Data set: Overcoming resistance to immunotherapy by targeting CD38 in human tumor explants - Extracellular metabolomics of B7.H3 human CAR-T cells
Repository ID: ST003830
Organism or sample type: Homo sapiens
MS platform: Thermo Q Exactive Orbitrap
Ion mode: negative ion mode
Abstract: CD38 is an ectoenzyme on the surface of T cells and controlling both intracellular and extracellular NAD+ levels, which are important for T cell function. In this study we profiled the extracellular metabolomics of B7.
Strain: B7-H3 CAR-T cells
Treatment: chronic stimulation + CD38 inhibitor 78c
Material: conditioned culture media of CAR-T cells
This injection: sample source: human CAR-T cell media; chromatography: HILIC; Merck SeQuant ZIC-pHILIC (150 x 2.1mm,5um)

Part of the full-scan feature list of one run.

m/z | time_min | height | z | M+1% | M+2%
533.135 | 9.79 | 2.9e5 | - | - | -
319.078 | 9.81 | 2.2e6 | 1 | 17 | -
372.971 | 9.81 | 1.7e6 | 1 | 16 | -
409.099 | 9.81 | 1.1e6 | - | - | -
351.104 | 9.81 | 1.1e6 | 1 | 20 | -
409.043 | 9.81 | 4.5e5 | - | - | -
390.036 | 9.81 | 4.1e5 | - | - | -
240.062 | 9.81 | 4.0e5 | - | - | -
360.055 | 9.81 | 3.9e5 | - | - | -
220.028 | 9.81 | 3.7e5 | - | - | -
392.036 | 9.81 | 3.2e5 | - | - | -
208.020 | 9.81 | 3.0e5 | - | - | -
363.037 | 9.83 | 9.1e5 | - | - | -
333.046 | 9.83 | 5.4e5 | - | - | -
353.036 | 9.83 | 5.1e5 | - | - | -
144.006 | 9.83 | 4.8e5 | - | - | -
292.067 | 9.83 | 4.6e5 | - | - | -
205.035 | 9.83 | 4.5e5 | - | - | -
163.113 | 9.83 | 3.8e5 | - | - | -
152.002 | 9.83 | 3.5e5 | - | - | -
405.067 | 9.83 | 3.2e5 | - | - | -
139.003 | 9.83 | 3.1e5 | - | - | -
117.036 | 9.83 | 3.0e5 | - | - | -
242.961 | 9.83 | 2.9e5 | - | - | -
381.048 | 9.83 | 2.8e5 | - | - | -
146.039 | 9.85 | 2.4e6 | - | - | -
410.093 | 9.85 | 1.4e6 | 1 | 21 | -
229.083 | 9.85 | 1.1e6 | - | - | -
315.068 | 9.85 | 1.1e6 | 1 | 31 | -
320.062 | 9.85 | 5.0e5 | - | - | -
244.059 | 9.85 | 4.7e5 | - | - | -
128.030 | 9.85 | 3.3e5 | - | - | -
262.056 | 9.85 | 3.2e5 | - | - | -
450.948 | 9.85 | 3.2e5 | - | - | -
276.072 | 9.87 | 5.8e5 | - | - | -
159.041 | 9.87 | 4.6e5 | - | - | -
337.050 | 9.87 | 4.2e5 | - | - | -
151.056 | 9.87 | 3.6e5 | - | - | -
337.063 | 9.89 | 1.7e6 | 1 | 9 | -
331.055 | 9.89 | 7.0e5 | - | - | -
